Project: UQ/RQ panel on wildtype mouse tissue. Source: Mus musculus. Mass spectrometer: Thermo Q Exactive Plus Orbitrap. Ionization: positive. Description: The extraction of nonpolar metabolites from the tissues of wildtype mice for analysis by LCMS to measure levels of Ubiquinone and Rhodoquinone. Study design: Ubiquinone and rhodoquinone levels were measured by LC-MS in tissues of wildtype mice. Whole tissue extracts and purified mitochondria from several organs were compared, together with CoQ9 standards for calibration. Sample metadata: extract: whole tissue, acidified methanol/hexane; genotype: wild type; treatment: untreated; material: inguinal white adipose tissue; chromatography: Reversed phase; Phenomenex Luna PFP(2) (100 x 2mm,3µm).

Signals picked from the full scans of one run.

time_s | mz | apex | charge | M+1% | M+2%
503 | 668.6 | 3.3e4 | - | - | -
503 | 628.5 | 2.6e4 | - | - | -
503 | 817.6 | 1.6e4 | - | - | -
503 | 633.5 | 1.3e4 | - | - | -
503 | 744.6 | 1.2e4 | - | - | -
503 | 943.7 | 2.7e4 | - | - | -
503 | 829.6 | 1.8e4 | - | - | -
503 | 652.4 | 1.4e4 | - | - | -
503 | 633.6 | 1.1e4 | - | - | -
503 | 646.8 | 8.9e3 | - | - | -
503 | 857.7 | 3.7e4 | - | - | -
503 | 771.6 | 1.7e4 | - | - | -
503 | 689.5 | 1.4e4 | - | - | -
503 | 874.8 | 1.3e4 | - | - | -
503 | 798.6 | 1.1e4 | - | - | -
503 | 684.5 | 8.9e3 | - | - | -
503 | 610.6 | 2.6e4 | - | - | -
503 | 843.7 | 2.1e4 | - | - | -
503 | 616.7 | 1.8e4 | - | - | -
503 | 605.5 | 1.7e4 | - | - | -
504 | 754.5 | 9.3e3 | - | - | -
504 | 639.6 | 9.0e3 | - | - | -
504 | 857.7 | 4.2e4 | - | - | -
504 | 943.7 | 3.5e4 | - | - | -
504 | 613.6 | 2.9e4 | - | - | -
504 | 601.5 | 2.3e4 | - | - | -
504 | 781.6 | 2.1e4 | - | - | -
504 | 833.6 | 1.7e4 | - | - | -
504 | 661.5 | 1.4e4 | 1 | 50 | -
504 | 611.6 | 1.2e4 | - | - | -
504 | 780.6 | 1.2e4 | - | - | -
504 | 875.7 | 1.2e4 | - | - | -
504 | 646.8 | 1.0e4 | - | - | -
504 | 617.5 | 1.0e4 | - | - | -
504 | 698.8 | 1.0e4 | - | - | -
504 | 626.6 | 9.3e3 | - | - | -
504 | 609.4 | 8.8e3 | - | - | -
504 | 639.6 | 9.0e3 | - | - | -
504 | 672.5 | 1.7e4 | - | - | -
504 | 657.5 | 2.3e4 | - | - | -
504 | 888.7 | 2.0e4 | - | - | -
504 | 698.6 | 9.2e3 | - | - | -
504 | 601.5 | 1.9e4 | - | - | -
504 | 771.6 | 1.6e4 | - | - | -
504 | 605.5 | 1.5e4 | - | - | -
504 | 873.7 | 1.4e4 | - | - | -
504 | 703.5 | 1.2e4 | - | - | -
504 | 876.7 | 1.2e4 | - | - | -
505 | 668.6 | 3.3e4 | - | - | -
505 | 877.7 | 2.5e4 | - | - | -
505 | 610.6 | 2.2e4 | 1 | 44 | -
505 | 816.6 | 1.3e4 | - | - | -
505 | 700.5 | 9.5e3 | - | - | -
505 | 943.7 | 3.4e4 | - | - | -
505 | 613.6 | 2.7e4 | - | - | -
505 | 843.7 | 2.3e4 | - | - | -
505 | 638.6 | 2.1e4 | - | - | -
505 | 968.7 | 1.8e4 | - | - | -
505 | 659.5 | 1.8e4 | - | - | -
505 | 829.6 | 1.7e4 | - | - | -
505 | 689.5 | 1.5e4 | - | - | -
505 | 846.8 | 1.1e4 | - | - | -
505 | 850.7 | 9.3e3 | - | - | -
505 | 834.6 | 9.1e3 | - | - | -
505 | 610.6 | 2.4e4 | 1 | 41 | -
505 | 656.5 | 1.2e4 | - | - | -
505 | 628.5 | 2.4e4 | - | - | -
505 | 843.7 | 1.6e4 | - | - | -
505 | 610.2 | 9.5e3 | - | - | -
506 | 600.5 | 1.6e4 | - | - | -
506 | 735.5 | 8.8e3 | - | - | -
506 | 668.6 | 3.4e4 | - | - | -
506 | 638.6 | 2.1e4 | 1 | 41 | -
506 | 605.5 | 1.5e4 | - | - | -
506 | 699.5 | 1.0e4 | - | - | -
506 | 857.7 | 3.8e4 | - | - | -
506 | 672.5 | 1.8e4 | - | - | -
506 | 659.5 | 1.5e4 | - | - | -
506 | 844.7 | 1.3e4 | - | - | -
506 | 943.7 | 2.7e4 | - | - | -
506 | 610.2 | 9.5e3 | - | - | -
506 | 657.5 | 2.5e4 | - | - | -
506 | 611.6 | 1.0e4 | - | - | -
507 | 668.6 | 3.8e4 | - | - | -
507 | 613.6 | 2.4e4 | - | - | -
507 | 661.5 | 1.4e4 | - | - | -
507 | 773.6 | 2.5e4 | - | - | -
507 | 628.5 | 2.3e4 | - | - | -
507 | 601.5 | 1.7e4 | - | - | -
507 | 829.6 | 1.5e4 | - | - | -
507 | 817.6 | 1.1e4 | - | - | -
507 | 699.5 | 1.1e4 | - | - | -
507 | 703.5 | 1.1e4 | - | - | -
507 | 857.7 | 3.5e4 | - | - | -
507 | 843.7 | 2.1e4 | - | - | -
507 | 877.7 | 2.0e4 | - | - | -
507 | 646.8 | 9.9e3 | - | - | -
507 | 943.7 | 3.0e4 | - | - | -
507 | 859.7 | 2.2e4 | - | - | -
507 | 656.5 | 1.3e4 | - | - | -
507 | 611.6 | 1.2e4 | - | - | -
507 | 818.6 | 1.0e4 | - | - | -
507 | 834.5 | 8.9e3 | - | - | -
507 | 743.5 | 1.4e4 | - | - | -
507 | 873.7 | 1.1e4 | - | - | -
507 | 829.6 | 1.7e4 | - | - | -
507 | 699.5 | 1.1e4 | - | - | -
507 | 714.7 | 9.7e3 | - | - | -
508 | 652.5 | 1.4e4 | - | - | -
508 | 741.5 | 1.2e4 | - | - | -
508 | 700.5 | 9.7e3 | - | - | -
508 | 730.7 | 1.3e4 | - | - | -
508 | 634.5 | 3.9e4 | - | - | -
508 | 757.6 | 2.6e4 | - | - | -
508 | 657.5 | 2.2e4 | - | - | -
508 | 979.7 | 8.9e3 | - | - | -
508 | 738.5 | 8.8e3 | - | - | -
508 | 696.7 | 2.6e4 | 1 | 57 | -
508 | 672.5 | 1.6e4 | - | - | -
508 | 656.5 | 1.3e4 | - | - | -
508 | 639.6 | 1.0e4 | - | - | -
508 | 877.7 | 2.4e4 | - | - | -
508 | 829.6 | 1.5e4 | - | - | -
508 | 772.6 | 1.3e4 | - | - | -
508 | 703.5 | 1.2e4 | - | - | -
508 | 728.5 | 9.7e3 | - | - | -
509 | 610.6 | 2.4e4 | - | - | -
509 | 661.5 | 1.5e4 | 1 | 60 | -
509 | 646.7 | 9.4e3 | - | - | -
509 | 818.6 | 8.8e3 | - | - | -
509 | 943.7 | 2.7e4 | - | - | -
509 | 757.6 | 2.2e4 | - | - | -
509 | 888.7 | 2.1e4 | - | - | -
509 | 601.5 | 2.1e4 | 1 | 40 | -
509 | 639.6 | 1.1e4 | - | - | -
509 | 628.5 | 2.3e4 | - | - | -
509 | 743.5 | 1.2e4 | - | - | -
509 | 877.7 | 2.1e4 | 1 | 75 | -
509 | 843.7 | 1.9e4 | - | - | -
509 | 852.6 | 1.2e4 | - | - | -
509 | 873.7 | 1.1e4 | - | - | -
509 | 773.6 | 2.4e4 | - | - | -
509 | 611.6 | 1.1e4 | - | - | -
509 | 698.8 | 9.1e3 | - | - | -
510 | 604.6 | 2.2e4 | - | - | -
510 | 983.7 | 9.0e3 | - | - | -
510 | 659.5 | 1.7e4 | - | - | -
510 | 715.5 | 9.5e3 | - | - | -
510 | 877.7 | 2.2e4 | - | - | -
510 | 844.7 | 1.3e4 | - | - | -
511 | 829.6 | 1.6e4 | - | - | -
511 | 687.4 | 1.5e4 | - | - | -
511 | 601.5 | 1.3e4 | 1 | 59 | -
511 | 738.5 | 9.0e3 | - | - | -
511 | 904.8 | 1.5e4 | - | - | -
511 | 643.5 | 9.7e3 | - | - | -
511 | 610.6 | 2.6e4 | - | - | -
511 | 817.6 | 1.7e4 | - | - | -
511 | 766.6 | 1.5e4 | - | - | -
511 | 700.5 | 1.1e4 | - | - | -
511 | 854.7 | 1.0e4 | - | - | -
511 | 888.7 | 1.9e4 | - | - | -
511 | 730.6 | 1.7e4 | - | - | -
511 | 771.6 | 1.5e4 | - | - | -
511 | 656.5 | 1.3e4 | - | - | -
511 | 873.7 | 1.2e4 | - | - | -
511 | 824.6 | 1.1e4 | - | - | -
511 | 834.6 | 8.7e3 | - | - | -
511 | 659.5 | 1.8e4 | - | - | -
511 | 815.6 | 1.8e4 | - | - | -
511 | 879.8 | 2.1e4 | - | - | -
511 | 652.4 | 1.5e4 | - | - | -
511 | 646.8 | 1.3e4 | - | - | -
511 | 611.6 | 1.2e4 | - | - | -
511 | 943.7 | 3.2e4 | - | - | -
511 | 696.7 | 2.8e4 | - | - | -
511 | 629.5 | 2.7e4 | - | - | -
511 | 649.5 | 2.5e4 | - | - | -
511 | 773.6 | 2.5e4 | - | - | -
511 | 757.6 | 2.4e4 | - | - | -
511 | 638.6 | 2.4e4 | 1 | 56 | -
511 | 655.5 | 2.3e4 | - | - | -
511 | 605.4 | 2.0e4 | - | - | -
511 | 672.5 | 1.9e4 | - | - | -
511 | 833.6 | 1.8e4 | - | - | -
511 | 829.6 | 1.8e4 | - | - | -
511 | 848.6 | 1.4e4 | - | - | -
511 | 743.5 | 1.3e4 | - | - | -
511 | 689.5 | 1.3e4 | - | - | -
511 | 958.7 | 1.3e4 | - | - | -
511 | 972.7 | 1.2e4 | - | - | -
511 | 878.7 | 1.2e4 | - | - | -
511 | 690.5 | 1.0e4 | - | - | -
512 | 961.7 | 2.0e4 | - | - | -
512 | 684.4 | 9.3e3 | - | - | -
512 | 601.5 | 2.1e4 | - | - | -
512 | 633.6 | 1.1e4 | - | - | -
512 | 668.6 | 3.3e4 | - | - | -
512 | 628.5 | 2.4e4 | - | - | -
512 | 796.6 | 1.4e4 | - | - | -
512 | 661.5 | 1.3e4 | - | - | -
512 | 773.6 | 2.3e4 | - | - | -
512 | 857.7 | 4.0e4 | - | - | -
512 | 878.7 | 1.6e4 | - | - | -
512 | 714.7 | 1.2e4 | - | - | -
512 | 943.7 | 3.0e4 | - | - | -
512 | 843.7 | 2.5e4 | 1 | 56 | -
512 | 657.5 | 2.2e4 | - | - | -
512 | 900.7 | 1.9e4 | - | - | -
512 | 888.7 | 1.9e4 | - | - | -
512 | 714.5 | 9.1e3 | - | - | -
513 | 613.6 | 2.1e4 | - | - | -
513 | 668.6 | 3.3e4 | - | - | -
513 | 744.6 | 1.2e4 | - | - | -
513 | 706.5 | 9.2e3 | - | - | -
513 | 656.5 | 1.2e4 | - | - | -
513 | 743.5 | 1.5e4 | - | - | -
513 | 636.5 | 9.7e3 | - | - | -
514 | 943.7 | 3.3e4 | - | - | -
514 | 668.6 | 2.9e4 | - | - | -
514 | 757.6 | 2.0e4 | - | - | -
514 | 843.7 | 1.9e4 | - | - | -
514 | 613.6 | 1.7e4 | - | - | -
514 | 628.5 | 2.2e4 | - | - | -
514 | 610.6 | 2.0e4 | - | - | -
514 | 639.6 | 9.0e3 | - | - | -
514 | 798.6 | 1.2e4 | - | - | -
514 | 857.7 | 3.8e4 | - | - | -
514 | 629.5 | 3.4e4 | - | - | -
514 | 773.6 | 2.9e4 | - | - | -
514 | 845.6 | 2.4e4 | - | - | -
514 | 758.6 | 2.0e4 | - | - | -
514 | 829.6 | 2.0e4 | - | - | -
514 | 659.5 | 2.0e4 | - | - | -
514 | 611.6 | 1.2e4 | - | - | -
514 | 646.8 | 1.2e4 | - | - | -
514 | 714.7 | 9.1e3 | - | - | -
514 | 657.5 | 2.2e4 | - | - | -
514 | 766.5 | 2.0e4 | - | - | -
514 | 746.6 | 1.6e4 | - | - | -
514 | 702.5 | 1.5e4 | - | - | -
514 | 661.5 | 1.2e4 | - | - | -
514 | 876.7 | 1.1e4 | - | - | -
515 | 668.6 | 3.3e4 | - | - | -
515 | 684.4 | 9.0e3 | - | - | -
515 | 610.6 | 2.6e4 | - | - | -
515 | 878.7 | 1.7e4 | - | - | -
515 | 659.5 | 1.5e4 | - | - | -
515 | 602.5 | 1.1e4 | - | - | -
515 | 606.4 | 9.6e3 | - | - | -
515 | 859.7 | 2.6e4 | - | - | -
515 | 638.6 | 2.3e4 | - | - | -
515 | 817.6 | 1.4e4 | - | - | -
515 | 822.6 | 1.4e4 | - | - | -
515 | 804.6 | 1.2e4 | - | - | -
515 | 742.6 | 9.4e3 | - | - | -
515 | 815.6 | 1.4e4 | - | - | -
515 | 699.5 | 1.2e4 | - | - | -
515 | 977.7 | 1.1e4 | - | - | -
515 | 633.6 | 8.9e3 | - | - | -
515 | 757.6 | 2.7e4 | - | - | -
515 | 672.5 | 1.9e4 | - | - | -
515 | 862.8 | 1.2e4 | - | - | -
515 | 698.8 | 1.0e4 | - | - | -
516 | 631.5 | 1.5e4 | - | - | -
516 | 611.6 | 1.0e4 | - | - | -
516 | 703.5 | 1.3e4 | - | - | -
516 | 771.6 | 1.9e4 | - | - | -
516 | 656.5 | 1.2e4 | - | - | -
516 | 875.7 | 1.0e4 | - | - | -
516 | 774.6 | 2.1e4 | - | - | -
516 | 851.7 | 1.7e4 | - | - | -
516 | 873.7 | 1.2e4 | - | - | -
516 | 943.7 | 3.0e4 | - | - | -
516 | 817.6 | 1.7e4 | - | - | -
516 | 766.6 | 1.6e4 | - | - | -
516 | 668.6 | 3.1e4 | - | - | -
517 | 771.5 | 1.6e4 | - | - | -
517 | 879.7 | 2.5e4 | 1 | 65 | -
517 | 659.5 | 1.7e4 | 1 | 35 | -
517 | 873.7 | 1.3e4 | - | - | -
517 | 844.7 | 1.2e4 | - | - | -
517 | 877.7 | 3.0e4 | 1 | 58 | -
517 | 737.5 | 2.4e4 | - | - | -
517 | 743.5 | 1.5e4 | - | - | -
517 | 741.5 | 1.3e4 | - | - | -
517 | 724.5 | 1.0e4 | - | - | -
517 | 639.6 | 8.9e3 | - | - | -
517 | 613.6 | 2.7e4 | - | - | -
517 | 888.7 | 2.0e4 | - | - | -
517 | 904.8 | 1.5e4 | - | - | -
517 | 611.6 | 1.2e4 | - | - | -
517 | 727.6 | 9.2e3 | - | - | -
517 | 848.8 | 9.2e3 | - | - | -
517 | 843.7 | 2.4e4 | - | - | -
517 | 796.6 | 1.5e4 | - | - | -
517 | 852.7 | 1.2e4 | - | - | -
517 | 700.5 | 1.1e4 | - | - | -
517 | 824.7 | 1.0e4 | - | - | -
517 | 846.8 | 9.4e3 | - | - | -
517 | 606.4 | 8.9e3 | - | - | -
517 | 943.7 | 3.3e4 | - | - | -
517 | 815.6 | 1.6e4 | - | - | -
517 | 751.5 | 1.6e4 | - | - | -
517 | 656.5 | 1.3e4 | - | - | -
518 | 668.6 | 3.6e4 | - | - | -
518 | 657.5 | 2.6e4 | - | - | -
518 | 829.6 | 1.8e4 | 1 | 81 | -
518 | 873.7 | 1.1e4 | - | - | -
518 | 639.6 | 9.3e3 | - | - | -
518 | 834.6 | 9.2e3 | - | - | -
518 | 857.7 | 4.0e4 | - | - | -
518 | 843.7 | 2.3e4 | 1 | 56 | -
518 | 697.6 | 1.5e4 | - | - | -
518 | 719.5 | 1.3e4 | 1 | 45 | -
518 | 689.5 | 1.3e4 | - | - | -
518 | 703.5 | 1.2e4 | - | - | -
518 | 614.8 | 1.1e4 | - | - | -
518 | 714.7 | 9.8e3 | - | - | -
518 | 876.7 | 9.4e3 | - | - | -
518 | 644.5 | 2.4e4 | - | - | -
518 | 672.5 | 1.9e4 | - | - | -
518 | 656.5 | 1.3e4 | - | - | -
518 | 610.2 | 9.1e3 | - | - | -
518 | 738.5 | 9.4e3 | - | - | -
518 | 628.5 | 2.3e4 | - | - | -
518 | 771.6 | 1.9e4 | - | - | -
518 | 829.6 | 1.6e4 | - | - | -
518 | 610.6 | 2.2e4 | - | - | -
518 | 646.7 | 9.9e3 | - | - | -
519 | 627.5 | 1.6e4 | - | - | -
519 | 857.7 | 3.7e4 | 1 | 78 | -
519 | 773.6 | 2.7e4 | - | - | -
519 | 943.7 | 3.4e4 | - | - | -
519 | 668.6 | 2.9e4 | - | - | -
519 | 657.5 | 2.6e4 | - | - | -
519 | 829.6 | 2.3e4 | - | - | -
519 | 795.6 | 2.1e4 | - | - | -
519 | 888.7 | 2.0e4 | - | - | -
519 | 817.6 | 1.7e4 | - | - | -
519 | 614.8 | 1.3e4 | - | - | -
519 | 662.7 | 9.8e3 | - | - | -
519 | 700.5 | 9.2e3 | - | - | -
519 | 801.6 | 3.8e4 | - | - | -
519 | 787.6 | 3.5e4 | - | - | -
519 | 629.5 | 3.4e4 | - | - | -
519 | 610.6 | 3.1e4 | 1 | 36 | -
519 | 877.7 | 2.6e4 | 1 | 67 | -
519 | 874.8 | 2.2e4 | - | - | -
519 | 659.5 | 2.0e4 | - | - | -
519 | 770.6 | 1.7e4 | - | - | -
519 | 860.7 | 1.6e4 | - | - | -
519 | 824.6 | 1.6e4 | - | - | -
519 | 873.7 | 1.6e4 | - | - | -
519 | 695.5 | 1.3e4 | - | - | -
519 | 602.5 | 1.1e4 | - | - | -
519 | 654.5 | 1.1e4 | - | - | -
519 | 620.4 | 4.7e4 | - | - | -
519 | 621.4 | 3.4e4 | - | - | -
519 | 638.6 | 2.3e4 | - | - | -
519 | 843.7 | 2.2e4 | 1 | 60 | -
519 | 803.6 | 1.8e4 | - | - | -
519 | 605.5 | 1.2e4 | 1 | 46 | -
519 | 975.7 | 1.1e4 | - | - | -
519 | 601.6 | 1.1e4 | - | - | -
519 | 888.7 | 2.6e4 | - | - | -
519 | 658.5 | 2.5e4 | - | - | -
519 | 944.7 | 2.1e4 | - | - | -
519 | 672.5 | 2.1e4 | - | - | -
519 | 769.6 | 2.1e4 | - | - | -
519 | 689.5 | 1.4e4 | - | - | -
519 | 977.7 | 1.1e4 | - | - | -
519 | 780.6 | 1.1e4 | - | - | -
520 | 855.6 | 4.6e4 | - | - | -
520 | 625.4 | 3.7e4 | - | - | -
520 | 601.5 | 2.5e4 | - | - | -
520 | 957.7 | 1.9e4 | - | - | -
520 | 744.6 | 1.4e4 | - | - | -
520 | 699.5 | 1.4e4 | - | - | -
520 | 852.6 | 1.0e4 | - | - | -
520 | 799.6 | 4.5e4 | - | - | -
520 | 797.6 | 3.1e4 | 1 | 28 | -
520 | 835.6 | 2.7e4 | - | - | -
520 | 900.8 | 2.1e4 | - | - | -
520 | 829.6 | 1.9e4 | - | - | -
520 | 771.6 | 1.8e4 | - | - | -
520 | 729.5 | 1.7e4 | - | - | -
520 | 880.8 | 1.7e4 | - | - | -
520 | 646.8 | 1.3e4 | - | - | -
520 | 711.5 | 9.8e3 | - | - | -
520 | 633.6 | 9.3e3 | - | - | -
520 | 766.6 | 1.6e4 | - | - | -
520 | 862.8 | 1.2e4 | - | - | -
520 | 668.6 | 2.9e4 | - | - | -
520 | 657.5 | 2.2e4 | - | - | -
520 | 714.5 | 1.0e4 | - | - | -
521 | 638.6 | 2.1e4 | - | - | -
521 | 601.5 | 2.0e4 | - | - | -
521 | 614.8 | 1.2e4 | - | - | -
521 | 703.5 | 1.2e4 | - | - | -
